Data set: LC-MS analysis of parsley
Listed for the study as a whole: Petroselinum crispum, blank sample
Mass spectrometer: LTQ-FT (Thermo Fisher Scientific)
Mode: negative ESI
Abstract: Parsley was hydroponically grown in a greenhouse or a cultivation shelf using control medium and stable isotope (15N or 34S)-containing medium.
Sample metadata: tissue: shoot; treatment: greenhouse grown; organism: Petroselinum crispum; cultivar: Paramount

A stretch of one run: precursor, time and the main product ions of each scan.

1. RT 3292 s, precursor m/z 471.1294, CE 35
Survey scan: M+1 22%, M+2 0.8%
<mz>145.074 163.035 164.024 307.115 308.125 427.214 428.285</mz>
<intensity>5 69 18 100 55 43 42</intensity>

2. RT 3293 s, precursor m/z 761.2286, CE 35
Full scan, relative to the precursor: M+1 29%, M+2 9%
<mz>269.129 527.310 545.268 563.290 587.199 605.212 701.226 719.182</mz>
<intensity>22 3 7 5 92 22 36 100</intensity>

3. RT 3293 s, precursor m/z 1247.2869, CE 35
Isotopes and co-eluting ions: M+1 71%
<mz>664.327 805.871 939.648 1053.639 1056.305 1122.968 1160.380 1162.045 1200.345 1203.302 1204.290 1215.051</mz>
<intensity>11 11 32 19 21 8 13 20 8 100 94 17</intensity>

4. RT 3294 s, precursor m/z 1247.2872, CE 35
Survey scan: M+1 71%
<mz>475.150 583.602 668.402 697.496 739.326 796.381 910.259 926.291 957.819 984.248 1069.784 1072.308 1085.930 1162.567 1186.284 1203.601 1204.260 1229.426 1230.458 1233.531</mz>
<intensity>10 7 11 8 14 6 26 5 18 23 11 44 14 38 10 100 93 6 7 19</intensity>

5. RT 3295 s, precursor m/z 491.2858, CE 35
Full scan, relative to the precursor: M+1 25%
<mz>287.305 431.348 449.362</mz>
<intensity>5 89 100</intensity>

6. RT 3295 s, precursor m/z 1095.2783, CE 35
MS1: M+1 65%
<mz>387.156 389.436 399.338 421.209 479.355 530.773 533.125 541.542 567.183 633.840 650.919 667.599 676.991 801.317 810.911 889.092 915.293 918.204 919.471 932.292 961.066 971.298 974.696 1017.367 1050.631 1064.904 1077.114</mz>
<intensity>9 11 25 12 7 9 10 14 10 20 9 14 10 9 11 37 6 25 100 21 9 9 12 13 26 4 31</intensity>

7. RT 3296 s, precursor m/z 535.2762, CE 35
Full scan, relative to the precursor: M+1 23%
<mz>475.306 491.391 493.333 517.040</mz>
<intensity>5 100 11 4</intensity>

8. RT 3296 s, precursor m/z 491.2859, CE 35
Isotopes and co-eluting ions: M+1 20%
<mz>431.322 449.332</mz>
<intensity>87 100</intensity>

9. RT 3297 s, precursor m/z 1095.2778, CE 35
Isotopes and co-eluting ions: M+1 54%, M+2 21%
<mz>339.254 354.351 403.126 475.157 563.272 702.706 715.514 778.961 834.192 853.655 869.260 888.588 915.594 919.317 932.365 933.479 946.116 961.481 980.020 988.807 1051.106 1053.426 1058.091 1059.672 1067.381 1076.028 1077.430 1079.467</mz>
<intensity>22 12 7 16 6 15 6 14 11 9 8 11 26 81 4 8 6 16 5 6 100 5 8 12 14 11 16 36</intensity>

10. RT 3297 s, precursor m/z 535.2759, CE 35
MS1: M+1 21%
<mz>475.409 491.253 493.275</mz>
<intensity>8 100 13</intensity>

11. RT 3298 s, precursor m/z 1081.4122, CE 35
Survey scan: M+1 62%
<mz>443.209 493.386 527.255 545.293 563.331 567.203 587.202 605.254 607.095 617.276 659.267 674.955 686.610 693.885 724.897 751.030 855.404 904.463 905.358 927.617 932.078 947.429 950.271 960.934 991.872 1021.577 1037.349 1039.457 1051.440 1058.831 1063.192</mz>
<intensity>6 11 5 11 28 3 26 12 6 7 6 4 4 3 10 6 8 5 100 3 3 4 11 6 4 5 22 6 15 3 28</intensity>

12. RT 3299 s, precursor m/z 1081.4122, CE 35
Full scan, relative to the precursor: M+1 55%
<mz>379.319 417.941 433.392 527.244 545.156 563.094 587.100 605.339 606.828 621.514 659.268 721.619 811.203 817.025 864.299 871.657 905.400 929.494 938.547 949.274 978.087 994.444 1019.696 1021.496 1035.169 1036.734 1037.415 1039.943 1063.347</mz>
<intensity>7 9 13 9 34 12 67 80 20 20 7 5 4 9 6 4 100 23 3 3 4 3 3 18 4 30 46 8 10</intensity>
